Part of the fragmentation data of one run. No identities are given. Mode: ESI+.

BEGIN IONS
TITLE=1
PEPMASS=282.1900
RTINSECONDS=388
71.0596 12
92.0581 12
93.0715 12
100.0384 55
100.0454 35
101.0435 33
105.0710 13
109.1005 12
113.1050 26
121.0314 14
121.1083 11
122.0346 12
123.0878 23
125.0205 18
132.0415 12
133.1008 15
135.1262 17
149.1411 13
156.0970 11
182.1152 29
183.1165 47
183.1313 100
186.1094 17
186.1215 29
199.1109 14
199.1197 25
203.0594 11
207.1104 11
209.1320 23
212.1490 12
215.1195 12
225.0980 20
236.1470 35
248.8105 17
254.1333 16
268.1945 11
END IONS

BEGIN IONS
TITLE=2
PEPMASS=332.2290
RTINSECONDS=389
258.2231 27
302.2482 100
303.2517 16
314.2488 5
END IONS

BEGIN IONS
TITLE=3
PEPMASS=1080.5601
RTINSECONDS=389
138.0580 5
145.0498 6
273.1695 4
306.1073 4
358.1363 5
469.3280 13
469.3620 6
487.3367 9
488.3437 5
606.3646 6
606.3847 6
606.4094 8
607.4121 7
619.3866 5
624.3921 100
625.3848 22
625.4092 4
703.4119 4
720.4131 5
738.4159 7
756.4005 4
756.4209 6
756.4551 5
757.4220 4
758.4665 6
785.7008 4
891.9546 5
900.4882 6
918.4785 18
918.5161 7
919.4824 25
919.5257 8
920.5077 11
1062.5310 5
1063.5334 5
1080.5472 91
END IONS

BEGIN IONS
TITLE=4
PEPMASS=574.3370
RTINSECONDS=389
77.0401 29
105.0260 33
107.0900 34
119.0861 42
134.1105 30
149.1311 98
163.1495 70
164.0233 34
164.1531 48
171.1205 34
172.1264 56
173.1327 33
175.1481 36
185.1411 44
186.1395 33
189.1693 34
195.1262 47
205.1573 63
211.1540 74
213.1304 83
231.1433 33
232.1427 59
261.0245 36
266.1556 57
325.1499 56
405.2013 35
416.3060 50
433.3012 28
434.3185 100
447.3121 50
452.3212 94
488.3636 40
553.2728 60
553.7615 45
556.3513 52
557.2673 37
END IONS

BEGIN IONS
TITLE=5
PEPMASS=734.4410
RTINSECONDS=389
99.0439 19
99.0489 13
133.0835 13
133.0910 19
183.1053 9
205.1200 24
265.1700 12
297.2250 18
371.1110 28
389.1623 21
391.2475 14
419.3018 9
435.2574 35
439.1759 16
502.7238 11
565.3514 9
567.3364 9
578.9755 15
604.1734 14
620.7850 9
628.7464 12
649.5454 18
653.1210 9
661.7839 9
661.8604 9
672.3740 23
673.1890 11
684.4620 9
694.3375 18
699.3168 9
699.4263 9
717.4200 100
718.4484 33
730.1514 9
731.5116 10
734.4518 23
END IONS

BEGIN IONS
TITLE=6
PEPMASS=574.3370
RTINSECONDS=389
77.0414 33
105.0320 45
109.1047 45
119.0820 29
121.1016 43
147.1187 57
149.1353 80
151.1207 45
163.1485 46
163.1572 60
164.1605 46
171.1082 31
175.1479 55
183.1150 39
186.1384 36
190.1763 72
205.1554 29
206.1686 32
213.1270 32
220.1856 42
222.1980 56
230.1223 29
347.6845 75
352.1583 47
359.0935 59
376.1804 30
376.2812 42
427.0427 38
433.3239 83
434.3185 59
435.3197 38
452.3210 76
516.3438 31
553.7353 48
556.3622 29
574.3287 100
END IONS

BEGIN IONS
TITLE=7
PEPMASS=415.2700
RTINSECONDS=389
81.0708 9
97.0999 21
107.0837 15
111.0799 7
123.1187 8
125.0949 34
135.1132 8
145.1074 8
152.0381 9
157.1080 24
159.1207 7
169.1010 8
170.1080 9
171.1024 6
171.1149 12
183.1167 15
189.1582 6
193.0534 7
197.1396 9
199.1187 8
209.1326 9
213.1256 15
224.1003 7
241.0748 10
251.1858 10
266.8129 7
275.1894 8
304.1859 7
317.1906 10
341.0780 10
344.0939 8
373.2084 14
374.1797 11
374.2031 100
375.2204 14
387.3133 10
END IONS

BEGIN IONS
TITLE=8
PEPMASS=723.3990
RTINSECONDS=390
161.1343 15
173.1394 10
177.1741 13
183.1177 10
187.1525 13
188.1600 17
190.1452 10
213.1710 17
223.1676 36
241.1669 11
248.0656 17
267.1892 10
315.2298 22
315.2469 17
347.2800 10
373.2058 19
375.2947 10
393.3172 12
405.3041 10
415.2997 27
416.3135 16
433.2996 29
433.3161 34
434.3132 13
451.3048 12
451.3290 53
469.3279 18
469.3416 40
555.3787 15
569.7512 13
573.3842 17
583.3589 16
584.3563 10
601.3695 22
601.3979 24
723.3927 100
END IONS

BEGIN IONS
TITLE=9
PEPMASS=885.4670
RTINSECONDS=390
145.0553 8
149.1381 8
163.0586 10
187.1517 7
203.1515 11
221.1833 9
260.0961 8
267.1073 10
287.2134 11
375.2653 9
397.3095 10
402.2313 10
415.2991 18
416.2992 10
421.3198 16
433.3122 72
434.3109 9
434.3250 10
451.3255 100
452.3299 46
469.3201 28
469.3386 83
470.3374 14
470.3618 8
537.3391 17
543.3588 14
555.3423 18
556.3571 10
573.3549 84
574.3620 54
574.3908 11
591.3679 17
597.1857 9
601.3656 11
635.0990 8
795.3207 8
END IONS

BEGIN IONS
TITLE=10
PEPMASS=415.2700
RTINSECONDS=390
81.0737 26
97.1011 24
97.1058 17
105.0745 12
107.0849 23
107.0914 22
125.0949 53
125.1011 76
133.1074 14
134.0661 14
135.0805 30
136.0834 20
145.1037 16
147.1159 20
149.0200 25
149.0909 15
157.1033 14
171.1006 37
171.1126 26
173.1350 46
182.0839 42
183.1155 23
185.1322 88
197.1423 13
209.1377 15
213.1288 33
219.1168 13
221.1344 23
224.1630 16
227.1281 18
275.1841 20
281.1981 13
373.2052 14
374.2005 100
374.2221 23
397.2394 14
END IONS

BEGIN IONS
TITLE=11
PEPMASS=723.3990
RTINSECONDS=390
149.1397 26
171.1196 28
175.1481 13
199.1495 14
205.1593 13
213.1331 12
219.1819 18
221.1869 11
223.1665 17
229.1580 11
231.1356 12
249.1926 17
261.1775 16
315.2332 26
385.2801 16
405.2263 11
405.3264 11
411.3490 13
429.1778 15
433.2985 14
433.3153 53
433.3289 23
434.3231 19
451.3272 40
452.3382 32
469.3331 100
538.3400 12
540.2886 12
573.3594 12
601.3753 26
602.3802 21
642.4211 15
659.2371 12
707.8749 12
714.7361 21
720.2339 16
END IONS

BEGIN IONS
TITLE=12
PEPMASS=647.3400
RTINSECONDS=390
329.1363 90
330.1418 13
341.2094 100
342.2158 23
549.3785 5
639.8438 5
647.3449 22
END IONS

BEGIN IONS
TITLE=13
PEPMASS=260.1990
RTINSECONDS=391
77.0386 26
91.0558 76
93.0616 17
93.0764 23
105.0657 16
118.9227 35
119.0881 37
121.0668 41
121.0900 27
121.1043 17
135.1100 18
136.1077 30
136.9306 17
143.0812 15
144.0513 21
145.1024 50
147.0479 16
147.0733 15
149.0822 17
149.1211 30
157.0984 18
158.0972 41
159.0831 17
173.0994 26
189.1519 17
190.0591 33
202.1151 23
204.1848 16
214.0743 20
217.1294 39
228.1518 21
230.1013 100
244.1175 26
244.2006 17
245.1190 70
245.1287 17
END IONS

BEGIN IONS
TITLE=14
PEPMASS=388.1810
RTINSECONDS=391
85.0398 5
105.0703 4
114.0902 5
117.0425 8
120.0514 6
123.1234 4
135.0853 6
189.0597 7
202.0166 5
206.0844 13
206.0959 8
207.0859 6
209.0818 4
213.1926 5
215.1150 7
223.1530 4
224.0935 100
226.1093 6
226.1285 5
229.1650 5
255.1920 4
262.1945 4
265.2221 4
268.1761 5
269.0564 5
302.2387 5
335.2405 5
339.2259 6
342.2460 4
347.1903 5
347.2124 21
347.2263 5
348.1713 5
348.1830 14
348.2005 4
360.2226 7
END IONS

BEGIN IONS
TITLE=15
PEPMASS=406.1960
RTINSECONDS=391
100.1111 84
107.0946 51
109.1076 50
119.0830 47
127.0165 99
146.9662 76
159.1121 38
163.0809 56
179.0756 55
185.1360 56
188.1525 43
204.1154 44
214.1313 51
214.2017 39
216.0117 68
217.1230 48
227.1417 100
232.1512 46
235.1445 46
237.1637 68
241.0715 85
251.1400 39
275.1674 50
291.1814 46
293.0976 49
322.1741 48
325.1264 37
342.2078 50
347.2004 40
356.8218 43
365.1436 68
371.1593 71
388.3124 51
389.1859 45
389.2031 85
406.1902 60
END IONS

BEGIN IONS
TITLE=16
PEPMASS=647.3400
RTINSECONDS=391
109.0300 4
123.0870 3
140.0757 5
253.0719 4
273.1522 4
329.1381 100
330.1349 8
341.2045 37
341.2177 45
342.2102 6
342.2227 8
342.2349 4
354.6812 6
375.9368 5
404.0558 3
447.2392 5
463.7657 6
501.1360 6
504.7452 8
551.3416 5
602.2641 3
606.3580 4
610.9709 5
630.2160 4
631.3121 3
END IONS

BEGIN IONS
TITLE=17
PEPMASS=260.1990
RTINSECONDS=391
97.0287 35
103.0579 28
105.0328 31
116.0341 26
121.0426 35
121.0563 100
121.1074 29
122.0402 58
136.1102 45
145.0651 34
146.0578 26
149.1266 33
151.1344 35
157.1000 29
159.0217 27
159.0496 75
172.9155 32
173.1245 39
174.1167 32
174.1301 64
175.1065 45
175.1512 33
178.1585 28
188.0880 37
196.1281 37
199.1475 27
201.0432 27
203.1738 28
230.0979 88
230.1265 28
230.1937 29
231.1000 39
243.1744 27
245.1257 84
245.2201 33
246.1281 48
END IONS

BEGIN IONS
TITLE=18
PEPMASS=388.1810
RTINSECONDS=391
105.0724 15
109.1054 15
137.0830 14
143.1493 15
149.0965 10
155.0647 11
170.0488 14
173.1244 11
184.0025 10
194.0945 22
206.0796 27
223.1190 13
224.0883 100
224.0986 66
225.1021 10
233.0598 12
236.1455 10
239.1403 11
246.1176 10
247.1554 14
266.2072 17
271.1551 12
275.0810 15
277.2309 20
289.1040 13
290.1341 11
302.1020 11
329.1713 11
330.1907 26
335.2018 20
344.0832 11
347.2272 19
348.1833 23
360.2170 17
371.1848 46
388.1846 28
END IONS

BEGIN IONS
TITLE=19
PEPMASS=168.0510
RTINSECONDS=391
126.0477 9
127.0552 100
128.0590 9
END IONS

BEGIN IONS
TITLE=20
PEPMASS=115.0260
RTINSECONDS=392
61.0093 4
62.0172 3
63.0209 8
63.0252 12
63.0313 6
65.0383 8
65.0456 4
75.0150 3
89.0354 48
89.0410 100
90.0456 7
END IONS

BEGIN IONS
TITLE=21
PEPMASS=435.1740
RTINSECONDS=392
137.0348 23
149.0252 23
155.0345 27
163.1150 37
173.0527 26
173.0742 52
185.0379 100
185.0489 74
200.1492 34
211.0021 68
211.0116 22
215.1218 27
223.0845 29
235.1526 27
236.2432 33
252.1745 32
259.2149 56
267.1638 24
273.1390 82
273.1520 59
276.1227 23
291.1494 28
294.1918 24
304.0907 49
320.1666 56
338.1727 50
341.1490 46
345.0910 31
348.0645 90
371.0344 29
390.3242 23
391.2581 44
417.1898 43
417.2217 33
417.2425 28
418.2276 29
END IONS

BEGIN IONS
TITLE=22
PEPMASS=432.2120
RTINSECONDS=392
74.0652 9
102.0568 10
119.0854 11
120.0676 18
126.1256 33
126.1319 11
127.1348 9
131.0961 9
159.1189 9
161.1414 14
195.1164 17
195.1363 9
209.1372 8
213.1281 11
213.1383 9
225.1290 9
225.1616 15
226.1333 10
227.1506 11
227.1845 13
237.1273 23
239.1821 8
241.1977 11
249.1643 10
251.1820 17
255.1306 30
255.1402 100
256.1438 11
269.1945 10
290.1770 10
295.1663 15
313.1840 14
391.1685 11
392.1721 8
414.3476 14
432.2104 8
END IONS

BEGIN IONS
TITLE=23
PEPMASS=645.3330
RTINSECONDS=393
111.1154 3
114.0855 1
117.0566 2
120.0459 1
147.0553 1
151.0776 2
161.1085 1
194.9790 1
243.0364 1
267.1476 1
279.1893 1
303.0926 1
403.2694 1
411.7075 1
412.2412 1
438.1335 1
452.1141 1
475.2583 1
496.4615 1
502.0747 1
512.9424 1
556.2374 2
566.0599 1
580.4308 1
590.3187 1
602.9165 1
605.7957 1
607.2909 1
607.8302 2
609.2816 1
618.1601 1
624.7759 1
625.2858 1
627.7908 2
637.9609 1
645.3413 100
END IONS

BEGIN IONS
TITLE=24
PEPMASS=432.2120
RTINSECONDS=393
93.0706 18
102.0574 46
120.0671 38
126.1262 39
126.1361 18
133.0992 16
147.1251 22
155.0862 43
157.1056 16
161.1404 28
195.1230 17
213.1199 15
213.1302 20
237.1320 68
239.1183 16
241.1957 23
249.1386 17
251.1794 39
253.1620 28
254.1978 16
255.1374 100
255.1514 19
267.1799 24
269.1861 34
272.2076 21
272.2226 26
295.1665 31
296.1728 15
302.2441 15
313.1817 56
314.1924 15
370.2331 16
373.2080 19
391.1779 32
392.1824 20
415.1896 16
END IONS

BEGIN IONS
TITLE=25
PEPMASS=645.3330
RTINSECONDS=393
91.0588 4
133.0872 5
153.0766 4
159.1257 4
170.1173 4
173.0631 9
177.1096 6
177.1210 4
195.0957 4
203.1174 7
223.0990 5
257.1568 3
263.2183 3
313.1240 3
327.1844 4
334.1626 8
356.1731 4
367.2057 4
378.0655 3
409.1865 5
452.0952 4
454.3141 5
483.0859 4
508.5903 4
559.0881 4
580.4459 11
581.1609 4
581.4094 4
582.3203 4
602.7358 6
605.3219 9
627.2764 7
628.3510 4
638.6773 4
639.5499 5
645.3281 100
END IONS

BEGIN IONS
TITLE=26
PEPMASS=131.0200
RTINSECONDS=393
61.0067 5
76.0353 9
77.0401 64
78.0452 8
79.0574 17
81.9392 5
91.0546 42
97.9560 5
98.9666 6
101.0374 5
102.0452 11
102.0552 11
103.0555 100
115.0554 24
116.0647 11
117.0602 6
117.0687 5
124.9713 9
126.9566 5
127.0521 6
128.0437 6
128.0622 5
129.0559 7
END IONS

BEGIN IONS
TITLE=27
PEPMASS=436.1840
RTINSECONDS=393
112.1097 6
123.1214 4
139.0320 3
143.0861 4
148.0375 49
170.1588 7
171.0647 4
183.0366 4
192.0329 4
199.1522 5
204.0589 5
210.0843 4
210.1583 5
215.1500 3
221.1254 5
247.1223 6
248.0626 5
249.1268 5
275.1454 3
306.1632 4
308.1353 4
311.1649 7
311.2139 4
362.7299 4
374.2061 5
388.2030 6
390.2179 7
390.2344 4
392.1724 5
392.1882 6
392.2028 4
392.2167 5
400.2052 4
418.2030 100
419.2029 16
436.1816 7
END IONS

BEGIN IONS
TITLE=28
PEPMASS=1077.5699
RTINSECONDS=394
134.0609 10
151.0616 14
152.0683 9
152.0773 10
237.1535 4
321.2160 5
322.2058 3
325.1186 2
339.2187 39
340.2269 10
340.7191 2
341.2126 2
444.1819 3
445.2736 2
574.5400 2
583.1653 2
621.4390 2
622.4046 4
658.1888 2
714.1771 2
779.2422 3
810.8442 2
811.9630 4
826.6373 4
845.3967 2
917.1082 3
917.5154 4
985.7067 2
1024.3501 2
1028.3696 3
1036.9617 6
1037.2638 4
1042.1755 2
1061.5596 2
1069.8118 4
1077.5546 100
END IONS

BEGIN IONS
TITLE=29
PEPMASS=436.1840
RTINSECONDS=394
135.0829 4
148.0344 25
148.0431 19
169.1022 3
174.0170 6
177.0818 3
193.0775 5
204.0569 5
208.1042 3
213.1302 9
260.2137 6
261.0915 3
285.1587 3
285.1817 16
300.1704 3
311.1668 7
311.1907 6
392.1825 21
392.2065 5
393.1949 4
395.2602 3
418.1860 21
418.2032 100
419.2051 19
419.2856 4
419.3003 4
419.3260 4
436.1809 5
END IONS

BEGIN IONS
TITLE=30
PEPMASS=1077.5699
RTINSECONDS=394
151.0640 35
151.0726 8
152.0663 38
152.0744 43
153.0701 25
219.1406 20
237.1491 11
237.1575 7
259.0854 10
265.1750 8
339.2147 100
339.2272 53
340.2257 17
423.2867 10
423.3737 9
481.3146 9
497.2420 7
585.1007 8
593.1769 11
621.3997 36
622.4230 20
623.4080 24
624.0020 7
629.2605 13
651.4117 8
655.9094 8
664.4041 13
784.4733 11
791.7635 8
876.4938 7
905.1868 8
908.3757 7
916.5137 23
917.5126 20
923.8555 22
1047.3787 13
END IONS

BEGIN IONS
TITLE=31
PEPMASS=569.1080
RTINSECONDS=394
114.0893 7
149.0228 8
166.0834 6
175.1587 11
207.0641 21
207.0815 6
212.1292 8
219.1400 6
229.0488 100
230.0478 17
253.1926 6
317.2418 8
354.1651 7
358.1177 8
360.2938 14
364.2353 9
389.0674 8
395.0799 21
409.1040 8
416.1776 7
450.2674 13
453.1050 19
453.1232 22
471.8177 7
479.1385 10
486.9774 6
511.3373 8
514.2667 8
529.2946 8
535.2640 8
551.1295 8
551.3979 12
552.2990 6
552.3470 6
560.6359 6
END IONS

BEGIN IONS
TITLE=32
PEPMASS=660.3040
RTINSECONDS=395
133.1092 8
134.0641 5
153.0616 5
159.0787 17
165.1326 16
173.0543 7
173.0627 11
290.1033 8
306.1632 5
315.1995 7
317.0759 5
319.2091 5
333.2033 11
333.2170 7
349.1904 7
359.2244 15
408.2153 5
421.1385 7
428.7292 11
460.2341 5
479.2868 45
486.2186 9
489.2515 6
507.2810 100
508.2794 75
514.2983 6
532.1417 6
545.2916 6
558.0142 8
603.9109 6
615.4726 5
617.9777 13
618.4705 8
622.3581 5
660.3016 12
END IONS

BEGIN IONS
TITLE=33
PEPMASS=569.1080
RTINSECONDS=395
122.1003 5
143.0735 6
145.1027 7
164.0368 5
176.0833 7
178.1316 4
194.0812 5
205.1645 9
207.0564 8
207.0654 33
223.1671 7
229.0462 100
229.0566 29
229.1647 5
230.0624 6
243.1307 4
301.1686 8
307.0876 6
315.1812 4
318.0981 5
336.0189 9
349.1961 7
364.2312 5
395.0943 8
403.0983 21
403.1149 12
415.3084 6
453.1125 8
455.1280 5
455.3274 7
468.3490 6
469.3288 11
489.2920 10
490.2091 4
527.3147 5
534.3109 6
END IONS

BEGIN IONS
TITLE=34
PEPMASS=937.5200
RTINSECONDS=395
189.0877 1
215.1326 1
221.1131 1
297.2166 1
340.2544 1
371.6910 2
435.2735 2
436.2161 1
472.0974 2
472.5789 1
475.1869 1
493.2787 1
510.2796 1
515.3233 1
518.1796 1
525.2163 1
635.0049 2
646.7593 1
662.9302 1
695.3625 1
718.2701 6
754.5067 1
766.0759 1
772.9004 1
805.3694 1
805.5067 1
829.4869 1
840.9568 2
857.1945 1
892.3266 1
897.3633 1
901.4358 1
914.1500 1
919.1751 1
927.4680 1
937.5156 100
END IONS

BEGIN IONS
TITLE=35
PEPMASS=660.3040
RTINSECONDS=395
113.8612 10
130.0356 7
136.0398 18
154.0522 16
159.0868 27
159.0947 7
173.0629 50
291.1992 12
316.0977 7
333.2031 11
333.2155 13
349.2101 8
355.0856 16
370.2538 7
375.2220 12
390.2257 12
401.2528 8
425.2499 7
479.2797 14
480.2857 8
489.2450 24
489.2679 14
489.3654 9
501.7298 8
507.2477 17
507.2738 100
507.3091 13
508.2727 25
508.2844 15
529.0680 9
589.0469 7
594.7520 9
600.1331 7
633.4164 11
643.3375 20
660.3078 25
END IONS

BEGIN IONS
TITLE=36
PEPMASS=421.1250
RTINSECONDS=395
83.0538 6
85.0326 11
100.1169 6
121.0626 7
133.0323 9
140.0780 20
149.0214 76
149.0327 14
150.0251 26
152.0763 8
156.0674 6
157.0590 6
160.1151 14
163.1179 7
189.0553 79
190.0603 27
191.0746 7
193.0801 8
207.0676 98
215.0824 8
239.1704 6
247.1011 36
248.1004 7
248.1197 10
277.0608 33
277.0744 100
278.0850 9
283.1161 6
303.1580 9
335.0861 6
335.1162 22
361.2009 10
365.1638 8
377.2723 7
405.2262 6
414.2456 9
END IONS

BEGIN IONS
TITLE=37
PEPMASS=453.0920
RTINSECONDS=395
71.0510 5
123.0813 6
149.0215 16
149.0277 20
161.1013 5
163.1553 14
171.0025 8
171.0103 6
173.0463 100
174.0442 5
192.0337 18
207.0644 98
208.0236 8
208.0737 6
229.0475 78
229.0575 24
229.1676 6
230.0458 5
245.1160 69
246.1162 9
246.9915 9
265.1041 43
265.1195 8
266.1134 10
305.0929 10
352.1610 6
392.2257 7
394.1715 7
395.2015 8
396.1604 6
396.1816 24
412.1973 7
413.1653 5
414.3658 7
425.3141 7
436.2127 42
END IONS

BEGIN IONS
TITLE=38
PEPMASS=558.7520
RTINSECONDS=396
85.0670 10
100.1209 9
101.1168 7
116.0492 12
133.0689 9
134.0599 100
134.0713 51
135.0593 17
197.0791 8
202.0449 8
213.0740 8
220.1818 8
227.1275 7
230.0905 8
257.0650 12
261.1079 11
287.2174 8
311.2490 17
315.1395 16
332.1732 8
348.2842 9
359.2243 11
386.7411 11
390.1589 8
419.7143 13
440.3511 9
459.2563 8
462.2884 8
499.2752 18
513.3019 10
523.2714 9
523.3073 9
541.3376 33
541.3566 21
542.2368 9
555.6068 15
END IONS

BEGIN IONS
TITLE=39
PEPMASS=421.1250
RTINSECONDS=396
89.0674 15
114.0976 7
120.0692 6
123.1183 8
127.0363 10
133.0281 5
149.0236 100
156.0419 6
157.0519 6
159.1126 7
177.0315 6
189.0546 56
190.0495 6
190.0684 8
191.0717 21
201.1813 6
207.0667 71
215.1009 7
247.0374 5
247.0916 12
247.1027 9
247.1205 6
265.1144 11
269.1524 7
277.0741 68
278.0833 19
285.1502 7
285.1836 7
335.1143 14
342.2054 7
360.2679 5
361.2068 5
362.0686 7
363.1429 11
376.2140 6
403.2493 6
END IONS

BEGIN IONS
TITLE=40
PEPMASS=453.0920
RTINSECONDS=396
86.0720 6
131.0918 10
133.1057 9
141.0941 6
149.0232 25
149.0339 6
161.1449 7
166.0535 5
173.0458 100
189.1662 8
192.0277 9
207.0689 82
208.0666 12
229.0462 47
231.1357 8
245.1171 99
246.1200 14
265.1038 39
265.1187 25
301.2040 5
305.0969 8
305.1195 7
319.1591 11
327.1484 5
335.1406 10
346.2149 7
373.1939 7
392.1870 7
395.0793 7
396.1847 8
410.1933 8
410.2035 16
411.2338 9
423.1738 11
435.2892 6
436.2124 18
END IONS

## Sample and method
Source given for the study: cover crops
Preparation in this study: Root exudates analyzed by UPLC coupled to Xevo G2-XS Q-TOF mass spectrometer in fast DDA mode.
Run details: material: root exudate
Dataset: CoverCrop RootExudates LCMS/MS DDA
